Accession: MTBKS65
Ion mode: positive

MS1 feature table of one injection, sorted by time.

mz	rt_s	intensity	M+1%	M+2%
1019.453	3158	1.0e4	-	-
562.354	3158	9.1e3	-	-
1000.288	3159	1.1e4	-	-
810.956	3159	7.4e3	-	-
363.181	3161	2.4e4	-	-
526.431	3161	1.1e4	-	-
1118.641	3161	1.0e4	-	-
1101.611	3161	9.5e3	-	-
271.188	3161	7.1e3	-	-
562.821	3161	6.7e3	-	-
1028.519	3163	9.9e3	-	-
1254.532	3163	7.8e3	-	-
1147.328	3164	1.6e4	-	-
1067.644	3164	1.3e4	-	-
541.282	3164	1.1e4	-	-
1084.689	3164	1.1e4	-	-
1073.312	3164	1.1e4	-	-
378.018	3168	1.2e4	-	-
1083.688	3168	9.6e3	-	-
430.371	3169	2.7e4	-	-
1223.346	3171	1.1e4	-	-
378.049	3171	8.0e3	-	-
188.019	3172	2.7e4	-	-
309.994	3172	1.0e4	-	-
961.409	3172	9.7e3	-	-
189.020	3172	8.2e3	-	-
1123.462	3172	6.9e3	-	-
1122.642	3172	5.9e3	-	-
1124.510	3172	5.6e3	-	-
257.147	3174	2.2e4	-	-
1061.683	3174	1.2e4	-	-
827.491	3174	8.8e3	-	-
1141.579	3174	8.1e3	-	-
1310.380	3176	1.4e4	-	-
482.405	3176	1.2e4	-	-
1221.346	3177	1.7e4	-	-
363.188	3177	1.3e4	-	-
381.029	3177	1.2e4	-	-
926.270	3177	1.1e4	-	-
811.902	3177	9.1e3	-	-
1124.756	3179	3.5e4	-	-
1037.428	3179	1.4e4	-	-
380.038	3181	2.6e4	-	-
727.348	3181	2.0e4	-	-
612.288	3181	1.2e4	-	-
189.018	3182	1.6e4	-	-
1140.581	3184	1.0e4	-	-
1139.729	3184	6.6e3	-	-
1125.544	3185	5.7e3	-	-
430.371	3187	3.4e4	-	-
308.000	3187	3.0e4	-	-
391.284	3187	1.6e4	-	-
181.095	3187	1.4e4	-	-
1118.651	3187	1.1e4	-	-
1065.608	3187	1.1e4	-	-
777.233	3189	1.2e4	-	-
304.646	3189	9.9e3	-	-
716.229	3189	9.9e3	-	-
1017.497	3189	7.3e3	-	-
704.210	3190	1.4e4	-	-
1126.625	3190	9.0e3	-	-
610.296	3192	1.5e4	-	-
376.051	3192	9.3e3	-	-
1122.638	3192	7.4e3	-	-
792.442	3193	1.4e4	-	-
641.270	3193	1.2e4	-	-
1132.738	3193	1.1e4	-	-
728.332	3193	1.1e4	-	-
1288.173	3193	1.0e4	-	-
1253.534	3193	9.8e3	-	-
1121.729	3193	9.3e3	-	-
643.559	3193	5.9e3	-	-
257.147	3195	2.8e4	-	-
1139.618	3195	1.5e4	-	-
1067.644	3198	1.4e4	-	-
1368.384	3198	1.3e4	-	-
1160.734	3198	1.3e4	-	-
470.357	3198	1.3e4	-	-
374.569	3198	8.8e3	-	-
810.455	3198	7.9e3	-	-
117.591	3198	5.5e3	-	-
726.391	3200	3.4e4	-	-
376.022	3202	1.6e4	-	-
1139.572	3202	1.6e4	-	-
696.349	3202	1.0e4	-	-
257.147	3203	2.5e4	-	-
363.181	3205	2.8e4	-	-
609.238	3205	1.4e4	-	-
729.369	3205	1.4e4	-	-
1000.288	3205	1.1e4	-	-
726.408	3205	1.0e4	-	-
1124.797	3205	8.6e3	-	-
1123.829	3205	5.7e3	-	-
430.371	3206	2.9e4	-	-
1298.363	3206	1.1e4	-	-
610.306	3206	1.1e4	-	-
562.344	3208	3.0e4	-	-
363.188	3208	1.1e4	-	-
555.175	3208	1.0e4	-	-
1142.660	3210	1.8e4	-	-
363.174	3210	1.7e4	-	-
117.589	3210	1.6e4	-	-
363.189	3210	1.1e4	-	-
811.875	3210	7.7e3	-	-
257.141	3210	5.5e3	-	-
257.147	3211	3.3e4	-	-
181.094	3211	1.1e4	-	-
704.210	3211	1.0e4	-	-
812.422	3213	1.1e4	-	-
1140.624	3213	1.1e4	-	-
431.374	3213	8.1e3	-	-
188.019	3214	2.7e4	-	-
1219.779	3214	1.6e4	-	-
610.272	3214	1.5e4	-	-
1122.644	3214	1.2e4	-	-
117.590	3214	1.2e4	-	-
1126.611	3214	9.4e3	-	-
727.395	3216	1.5e4	-	-
235.185	3216	1.3e4	-	-
1125.546	3216	7.1e3	-	-
1370.383	3218	2.2e4	-	-
1065.608	3218	7.8e3	-	-
1118.645	3219	9.2e3	-	-
1123.509	3219	8.9e3	-	-
304.646	3219	7.3e3	-	-
1127.692	3221	1.9e4	-	-
380.037	3222	2.5e4	-	-
188.019	3222	2.2e4	-	-
562.363	3222	1.1e4	-	-
940.481	3224	1.5e4	-	-
584.473	3224	1.4e4	-	-
181.095	3224	1.2e4	-	-
223.527	3224	9.6e3	-	-
307.994	3224	6.1e3	-	-
1310.376	3225	1.2e4	-	-
1037.428	3225	8.6e3	-	-
1383.404	3225	8.6e3	-	-
821.909	3227	1.2e4	-	-
363.683	3227	8.7e3	-	-
1126.600	3227	7.2e3	-	-
728.385	3227	5.3e3	-	-
188.020	3230	2.5e4	-	-
117.590	3232	1.4e4	-	-
1107.675	3232	1.2e4	-	-
1072.310	3232	1.1e4	-	-
236.177	3232	1.1e4	-	-
304.646	3232	1.0e4	-	-
223.530	3232	9.8e3	-	-
1141.574	3232	8.3e3	-	-
470.356	3234	1.4e4	-	-
1100.714	3234	1.2e4	-	-
497.111	3234	1.2e4	-	-
1309.382	3235	1.4e4	-	-
1222.345	3235	1.3e4	-	-
1067.644	3235	1.2e4	-	-
1036.428	3235	1.1e4	-	-
378.018	3235	1.0e4	-	-
181.095	3235	9.8e3	-	-
309.997	3237	2.9e4	-	-
188.019	3237	2.5e4	-	-
610.296	3237	1.2e4	-	-
1016.497	3237	1.2e4	-	-
363.676	3237	8.6e3	-	-
1123.536	3238	3.3e4	-	-
382.029	3238	3.1e4	-	-
561.827	3238	2.9e4	-	-
189.018	3238	1.9e4	-	-
792.442	3238	8.8e3	-	-
377.051	3238	7.8e3	-	-
1122.645	3238	6.7e3	-	-
1066.612	3238	5.6e3	-	-
726.300	3240	2.0e4	-	-
376.022	3240	1.7e4	-	-
1221.347	3240	1.4e4	-	-
1371.381	3240	1.3e4	-	-
117.590	3240	1.2e4	-	-
940.481	3240	8.4e3	-	-
380.038	3242	2.3e4	-	-
266.232	3242	1.6e4	-	-
496.421	3242	1.3e4	-	-
818.915	3242	9.5e3	-	-
1124.797	3242	9.3e3	-	-
609.238	3243	9.4e3	-	-
1160.736	3243	8.6e3	-	-
1119.656	3243	7.9e3	-	-
363.164	3243	4.8e3	-	-
1083.687	3245	1.3e4	-	-
1000.288	3247	1.1e4	-	-
1028.515	3247	9.7e3	-	-
235.161	3247	9.4e3	-	-
363.673	3247	9.3e3	-	-
374.569	3247	8.0e3	-	-
561.861	3248	1.7e4	-	-
1140.575	3248	1.1e4	-	-
405.196	3248	1.0e4	-	-
926.269	3248	9.3e3	-	-
1121.732	3248	8.0e3	-	-
309.997	3250	3.2e4	-	-
609.270	3250	3.1e4	-	-
584.473	3250	1.3e4	-	-
